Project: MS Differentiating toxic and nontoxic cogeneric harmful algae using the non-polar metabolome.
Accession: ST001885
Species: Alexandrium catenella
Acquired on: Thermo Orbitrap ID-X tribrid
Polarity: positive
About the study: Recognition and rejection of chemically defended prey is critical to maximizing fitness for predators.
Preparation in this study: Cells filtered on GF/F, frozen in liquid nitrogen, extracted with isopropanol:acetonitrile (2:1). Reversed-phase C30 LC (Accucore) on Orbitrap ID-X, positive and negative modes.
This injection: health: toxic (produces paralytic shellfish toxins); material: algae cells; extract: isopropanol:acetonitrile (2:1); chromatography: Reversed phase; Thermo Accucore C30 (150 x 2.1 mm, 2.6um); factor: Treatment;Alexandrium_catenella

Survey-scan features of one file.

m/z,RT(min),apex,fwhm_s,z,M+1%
244.118,0.80,6.2e5,4,-,-
386.256,0.80,6.0e5,5,-,-
240.082,0.80,5.1e5,4,-,-
276.108,0.80,5.0e5,3,-,-
258.097,0.80,5.0e5,3,-,-
298.222,0.80,4.5e5,4,-,-
153.034,0.81,9.1e5,2,-,-
518.353,0.81,5.5e5,3,-,-
474.327,0.81,4.9e5,4,-,-
238.087,0.82,2.9e6,5,-,-
498.401,0.82,6.8e5,3,-,-
389.192,0.82,6.0e5,2,-,-
256.154,0.82,5.5e5,4,-,-
400.233,0.83,5.3e5,4,-,-
388.197,0.83,5.2e5,4,-,-
364.212,0.84,4.3e5,4,-,-
325.249,0.85,1.3e6,3,1,20
372.202,0.85,5.1e5,5,1,19
314.196,0.85,4.6e5,5,-,-
424.233,0.85,4.1e5,5,1,41
251.185,0.85,4.0e5,3,-,-
354.984,0.86,1.3e6,11,-,-
344.207,0.86,1.1e6,4,-,-
417.223,0.86,9.2e5,4,1,19
340.139,0.86,5.3e5,3,1,23
372.165,0.86,4.9e5,3,-,-
267.123,0.86,4.2e5,5,-,-
239.128,0.86,6.8e5,4,1,16
291.123,0.86,4.9e5,4,-,-
249.112,0.86,4.4e5,4,-,-
730.380,0.86,4.1e5,8,-,-
560.343,0.86,4.0e5,4,-,-
412.233,0.87,5.0e5,6,1,29
253.063,0.88,6.1e5,12,-,-
281.138,0.88,4.7e5,4,-,-
351.180,0.89,1.5e6,4,1,22
347.149,0.89,1.0e6,4,1,24
336.228,0.89,5.5e5,3,1,20
714.385,0.89,4.6e5,8,1,41
171.149,0.90,1.1e6,3,1,10
275.139,0.90,5.6e5,3,-,-
345.272,0.90,4.7e5,3,1,22
396.238,0.91,8.7e5,6,1,26
292.104,0.91,4.2e5,4,-,-
274.093,0.91,4.0e5,4,-,-
257.128,0.92,1.0e6,3,1,15
330.228,0.92,6.3e5,4,-,-
376.233,0.92,4.8e5,4,-,-
432.259,0.93,8.0e5,4,1,20
528.374,0.94,5.9e5,4,2,47
862.610,0.95,1.7e6,4,1,50
906.636,0.95,1.2e6,4,1,54
950.662,0.95,7.8e5,3,1,54
451.165,0.95,7.1e5,3,1,18
506.361,0.95,6.8e5,4,2,62
484.348,0.95,6.3e5,4,2,50
550.387,0.95,3.9e5,4,2,57
774.558,0.96,2.3e6,4,1,41
730.531,0.96,2.0e6,4,1,34
818.584,0.96,1.9e6,3,1,52
686.505,0.96,1.2e6,4,1,37
642.479,0.96,6.2e5,4,1,36
462.335,0.96,4.6e5,4,2,63
269.295,0.96,4.3e5,3,-,-
619.479,0.97,5.3e5,4,1,39
334.238,0.98,7.1e5,4,1,25
588.374,0.98,1.8e6,4,1,35
283.154,0.98,6.7e5,3,1,16
328.212,0.98,6.6e5,3,1,21
223.133,0.98,5.2e5,3,1,11
291.196,0.99,4.3e5,4,1,18
712.369,1.00,4.0e5,5,1,42
343.188,1.01,1.1e6,3,1,14
578.369,1.04,7.0e5,7,1,29
381.311,1.05,4.0e5,6,1,26
478.383,1.06,1.2e6,2,1,18
594.364,1.06,6.5e5,9,1,31
393.286,1.08,2.7e6,3,1,24
421.317,1.08,2.5e6,3,1,25
376.259,1.08,1.6e6,3,1,23
271.144,1.08,6.3e5,4,1,17
269.295,1.10,5.5e5,3,1,21
682.395,1.10,7.5e5,5,1,34
710.426,1.10,7.5e5,4,1,49
502.316,1.14,4.2e6,3,1,31
459.249,1.14,1.1e6,4,-,-
702.494,1.14,9.2e5,3,1,39
488.301,1.14,6.4e5,4,1,32
503.312,1.15,1.5e6,4,1,32
516.332,1.15,1.5e6,3,1,30
437.193,1.15,1.3e6,4,1,28
442.259,1.15,1.2e6,4,1,28
397.201,1.15,8.3e5,4,1,30
486.266,1.15,6.0e5,4,1,31
504.276,1.15,3.8e5,4,1,23
623.112,1.17,1.7e6,3,1,19
637.127,1.17,1.3e6,4,1,23
536.007,1.17,1.3e6,3,1,14
581.065,1.17,6.5e5,4,-,-
244.264,1.17,5.5e5,4,1,14
662.463,1.18,6.4e5,4,1,43
271.144,1.18,5.4e5,3,-,-
387.193,1.19,2.2e6,3,1,25
474.298,1.19,1.1e6,4,1,22
488.314,1.19,8.0e5,4,1,28
758.563,1.20,4.0e5,6,1,41
802.589,1.21,5.4e5,6,1,36
890.641,1.21,4.3e5,5,1,52
332.316,1.21,4.1e5,3,1,21
846.615,1.22,4.6e5,6,1,43
217.159,1.22,4.0e5,4,1,16
695.325,1.23,1.2e6,3,1,33
718.401,1.23,4.4e5,3,1,40
508.327,1.24,2.6e6,3,1,31
724.442,1.25,2.4e6,6,1,43
696.411,1.25,9.9e5,6,1,45
390.264,1.26,4.9e5,4,1,23
361.342,1.27,1.2e6,4,1,20
271.144,1.27,1.1e6,4,1,17
298.274,1.27,5.8e5,3,1,24
338.267,1.27,5.3e5,4,1,18
316.285,1.28,7.2e5,4,1,19
460.327,1.31,3.9e5,4,1,22
492.353,1.32,6.2e5,3,-,-
697.341,1.33,1.4e6,3,1,37
304.285,1.33,8.9e5,9,1,18
720.417,1.33,6.4e5,3,1,33
596.437,1.33,6.1e5,4,1,26
304.140,1.33,3.9e5,3,1,19
304.300,1.34,1.1e6,3,1,23
508.384,1.34,9.2e5,4,1,28
552.411,1.34,8.1e5,4,1,35
464.358,1.34,7.7e5,4,1,26
354.984,1.34,5.5e5,4,-,-
510.342,1.34,5.1e5,3,1,31
492.353,1.40,3.1e6,4,1,32
297.326,1.41,4.6e5,3,1,21
458.288,1.42,4.0e5,3,1,24
349.237,1.43,3.2e6,3,1,24
1043.555,1.43,1.3e6,3,1,65
257.190,1.43,9.9e5,3,1,19
493.280,1.43,9.0e5,4,1,26
325.216,1.43,4.2e5,3,1,23
511.290,1.44,8.5e5,3,1,32
484.324,1.44,4.6e5,3,1,20
354.984,1.45,5.6e5,4,1,12
692.416,1.46,1.5e6,6,1,43
1053.721,1.46,6.6e5,4,1,71
664.384,1.46,5.7e5,4,-,-
637.229,1.47,4.2e5,3,1,34
404.280,1.48,4.8e5,9,-,-
525.344,1.49,4.4e5,3,1,31
718.401,1.50,2.2e6,3,1,40
506.369,1.50,1.9e6,3,1,30
536.358,1.52,1.5e6,4,1,30
388.212,1.53,9.7e5,3,1,25
530.332,1.54,3.4e6,3,1,27
535.288,1.54,1.1e6,3,1,24
558.364,1.54,7.1e5,3,1,32
351.253,1.54,6.5e5,4,1,20
752.473,1.54,4.6e5,4,1,45
512.358,1.55,5.2e5,4,1,28
267.172,1.56,7.5e5,3,1,14
646.326,1.57,4.9e5,4,1,33
354.984,1.57,4.9e5,3,-,-
660.432,1.57,4.4e5,3,1,26
562.359,1.58,1.4e6,3,1,27
923.678,1.58,9.5e5,2,1,54
945.659,1.58,5.8e5,2,1,60
476.358,1.59,3.1e6,3,1,26
332.331,1.60,9.3e5,3,1,29
316.321,1.61,2.6e6,3,1,20
546.364,1.61,1.1e6,6,1,27
692.416,1.61,1.1e6,4,1,44
584.356,1.62,4.1e5,3,-,-
1053.722,1.63,9.2e5,3,1,60
386.290,1.64,1.9e6,3,1,26
708.411,1.64,9.7e5,2,1,41
428.337,1.64,8.0e5,3,-,-
574.395,1.64,7.6e5,3,1,33
928.620,1.64,5.3e5,4,1,55
444.308,1.65,3.2e6,3,1,22
884.594,1.65,9.1e5,3,1,48
684.432,1.65,7.5e5,4,1,49
680.379,1.65,4.1e5,4,-,-
796.542,1.66,2.3e6,3,1,46
840.568,1.66,1.5e6,3,1,52
421.233,1.66,8.2e5,3,1,20
752.516,1.68,3.1e6,3,1,40
301.141,1.68,1.3e6,3,1,19
205.086,1.68,1.2e6,4,1,15
994.537,1.68,4.8e5,7,1,51
324.217,1.68,4.3e5,3,1,18
628.406,1.68,4.1e5,4,1,39
664.463,1.69,4.0e6,3,1,37
708.489,1.69,3.8e6,3,1,38
279.159,1.69,3.6e6,4,1,19
704.516,1.69,5.0e5,3,1,37
800.604,1.69,4.3e5,5,-,-
620.437,1.70,3.9e6,3,1,33
576.374,1.70,9.7e5,4,1,34
660.489,1.70,8.2e5,3,1,36
576.410,1.71,3.0e6,3,1,34
616.463,1.71,1.5e6,3,1,38
332.331,1.71,3.5e6,3,1,31
572.437,1.71,3.0e6,3,1,33
568.340,1.71,4.5e5,3,1,25
646.395,1.71,3.9e5,8,1,42
556.348,1.72,4.2e6,3,1,27
584.356,1.72,2.5e6,3,1,31
532.384,1.72,2.4e6,3,1,22
488.358,1.72,1.6e6,4,1,29
377.269,1.72,6.2e5,3,-,-
584.379,1.72,4.9e5,3,1,60
561.304,1.73,1.1e6,3,1,22
495.333,1.73,5.8e5,3,1,32
512.416,1.73,5.7e5,5,1,32
598.395,1.74,8.7e5,5,1,45
445.314,1.74,6.8e5,3,1,32
423.332,1.74,5.9e5,3,-,-
379.305,1.75,3.5e6,3,1,20
468.389,1.75,2.3e6,4,1,28
401.287,1.75,1.7e6,3,1,22
444.332,1.75,1.6e6,4,1,27
713.282,1.75,1.1e6,3,1,37
466.410,1.75,8.6e5,3,1,21
452.395,1.75,3.9e5,3,-,-
409.274,1.75,3.9e5,4,-,-
308.280,1.76,1.4e6,3,1,17
422.384,1.76,1.1e6,3,1,35
357.261,1.76,1.1e6,3,1,23
560.379,1.76,7.8e5,4,1,30
336.311,1.77,4.1e6,3,1,20
291.253,1.77,3.6e6,3,1,15
313.235,1.77,7.7e5,3,1,17
692.416,1.79,2.6e6,7,1,40
664.385,1.80,9.6e5,11,1,44
516.353,1.80,4.7e5,3,1,33
680.379,1.80,4.5e5,7,1,42
708.411,1.81,8.4e5,7,-,-
476.358,1.81,5.3e5,3,-,-
590.400,1.81,5.3e5,4,2,66
546.374,1.82,8.6e5,3,2,51
568.387,1.82,7.6e5,3,2,56
709.356,1.82,5.4e5,4,1,33
1074.715,1.82,5.4e5,3,1,46
588.411,1.82,4.7e5,3,1,31
544.363,1.82,1.0e6,3,1,34
524.361,1.83,8.1e5,3,2,62
502.348,1.83,7.6e5,4,2,62
1030.688,1.83,6.5e5,4,1,60
698.426,1.83,3.9e5,7,1,43
942.636,1.84,1.3e6,4,1,57
986.662,1.84,8.9e5,4,1,52
480.335,1.84,8.1e5,3,2,40
702.500,1.84,5.5e5,3,1,44
326.378,1.84,5.2e5,3,1,18
564.390,1.84,4.1e5,3,1,36
898.610,1.85,1.7e6,4,1,51
520.384,1.85,9.4e5,3,1,32
658.474,1.85,9.3e5,3,1,38
448.291,1.85,6.4e5,3,1,30
679.276,1.85,4.0e5,3,1,31
854.584,1.86,2.1e6,4,1,48
343.332,1.86,2.1e6,4,1,22
614.447,1.86,1.6e6,3,1,35
298.274,1.86,1.2e6,5,1,20
284.331,1.86,1.2e6,3,1,19
280.264,1.86,1.1e6,3,1,18
518.369,1.86,4.7e5,3,1,28
395.277,1.86,4.2e5,6,-,-
810.558,1.87,2.4e6,3,1,49
570.421,1.87,2.1e6,3,1,36
766.531,1.88,2.5e6,4,1,41
526.395,1.88,1.8e6,3,1,32
620.437,1.88,4.9e5,3,1,32
1022.568,1.88,4.4e5,12,-,-
683.423,1.88,4.3e5,3,1,36
482.369,1.89,1.1e6,3,1,28
836.552,1.89,5.9e5,3,-,-
614.426,1.89,5.6e5,6,1,40
837.440,1.89,4.3e5,11,1,48
674.505,1.89,4.3e5,3,1,42
712.442,1.90,2.7e6,6,1,51
722.505,1.90,2.6e6,4,1,37
512.356,1.90,8.0e5,3,1,25
630.479,1.90,4.1e5,3,1,30
534.400,1.90,4.1e5,3,1,31
641.188,1.91,2.8e6,3,1,39
626.426,1.91,2.7e6,3,1,33
678.479,1.91,2.6e6,3,1,36
418.353,1.91,5.8e5,6,1,33
701.246,1.91,4.9e5,3,1,48
586.453,1.91,4.4e5,3,1,41
422.348,1.91,4.1e5,7,-,-
896.500,1.91,3.9e5,3,1,33
634.453,1.92,2.4e6,3,1,38
542.426,1.92,4.8e5,3,1,39
474.358,1.92,4.2e5,3,1,37
590.426,1.93,2.0e6,3,1,38
365.248,1.93,4.6e5,3,1,33
830.469,1.93,4.2e5,12,-,-
607.183,1.94,2.7e6,3,1,42
546.400,1.94,1.7e6,4,1,19
685.251,1.94,1.1e6,4,1,47
625.193,1.94,8.4e5,3,1,37
726.458,1.94,7.7e5,6,1,48
438.343,1.94,7.3e5,5,1,27
647.175,1.94,6.9e5,3,1,40
498.400,1.94,5.9e5,3,1,26
646.416,1.94,5.0e5,4,1,32
742.474,1.94,4.4e5,4,1,39
642.220,1.94,3.9e5,4,1,45
502.374,1.94,1.4e6,3,1,29
391.263,1.94,9.3e5,3,1,36
360.362,1.94,8.1e5,3,1,26
402.358,1.94,6.6e5,3,1,24
760.542,1.94,6.0e5,3,1,40
454.374,1.94,4.9e5,3,1,24
952.578,1.94,3.9e5,4,-,-
556.384,1.95,3.4e6,3,1,36
458.348,1.95,7.6e5,4,1,25
660.432,1.95,6.0e5,6,1,30
716.516,1.96,1.0e6,3,1,43
394.316,1.96,6.5e5,3,1,24
505.393,1.97,2.4e6,3,-,-
672.489,1.97,2.1e6,3,1,34
414.321,1.97,1.5e6,3,1,22
656.416,1.97,7.2e5,3,1,30
456.368,1.97,5.5e5,3,-,-
688.463,1.97,5.3e5,4,1,45
834.536,1.97,4.7e5,9,-,-
764.495,1.97,3.8e5,4,1,37
832.484,1.98,5.2e5,12,-,-
752.494,1.98,4.4e5,3,1,36
325.358,1.98,4.3e5,3,1,22
691.471,1.98,3.9e5,4,1,42
628.463,1.99,3.0e6,3,1,34
562.395,1.99,3.9e5,3,1,38
590.390,2.00,2.3e6,3,1,32
686.447,2.00,6.7e5,5,1,40
840.477,2.00,5.9e5,3,1,53
350.290,2.00,3.8e5,3,-,-
979.740,2.01,2.6e6,3,1,67
652.442,2.01,1.6e6,3,1,44
1001.722,2.01,1.6e6,3,1,66
908.652,2.01,5.0e5,3,1,56
1024.584,2.01,4.7e5,8,1,66
644.437,2.01,4.5e5,4,-,-
580.343,2.01,4.4e5,4,-,-
712.463,2.02,1.7e6,4,1,54
864.625,2.02,6.5e5,3,1,59
545.366,2.02,4.3e5,2,-,-
173.448,2.02,4.0e5,4,-,-
800.604,2.02,4.0e5,3,-,-
574.395,2.03,2.3e6,6,1,33
1279.748,2.03,1.6e6,3,1,34
820.599,2.03,1.4e6,3,1,40
1278.745,2.03,1.2e6,3,-,-
648.891,2.03,1.2e6,3,1,10
535.321,2.03,1.1e6,3,1,33
963.567,2.03,8.9e5,3,2,143
630.379,2.03,6.3e5,3,1,51
642.421,2.03,4.7e5,6,-,-
744.432,2.03,4.7e5,3,-,-
463.131,2.04,1.9e6,3,1,31
776.573,2.04,1.7e6,3,1,44
445.120,2.04,6.4e5,3,-,-
371.101,2.04,6.1e5,3,-,-
570.358,2.04,5.1e5,3,-,-
630.421,2.04,5.0e5,7,1,41
978.084,2.04,4.1e5,2,-,-
732.547,2.05,2.4e6,3,1,38
604.406,2.05,1.9e6,3,1,48
602.426,2.05,1.4e6,5,1,30
508.188,2.05,9.3e5,3,1,31
752.473,2.05,9.1e5,4,1,43
480.157,2.05,8.1e5,3,-,-
654.458,2.05,7.6e5,4,-,-
662.448,2.05,6.5e5,3,1,33
1306.776,2.05,4.9e5,3,1,78
980.558,2.05,4.4e5,4,1,61
688.521,2.06,3.3e6,3,1,34
666.458,2.06,1.5e6,3,1,38
656.437,2.06,1.1e6,3,1,44
501.340,2.06,6.2e5,3,-,-
726.479,2.06,6.2e5,5,1,44
524.416,2.06,4.6e5,3,-,-
732.484,2.06,4.6e5,5,-,-
694.453,2.06,4.0e5,4,1,46
644.494,2.06,3.9e6,3,1,35
353.389,2.06,1.9e6,3,1,21
766.489,2.06,6.8e5,3,1,64
502.316,2.06,6.4e5,3,1,19
658.453,2.06,4.8e5,4,1,60
700.463,2.06,4.1e5,7,-,-
860.516,2.06,3.9e5,16,1,51
588.411,2.07,2.0e6,4,1,35
530.348,2.07,1.5e6,3,1,27
480.389,2.07,1.2e6,3,1,29
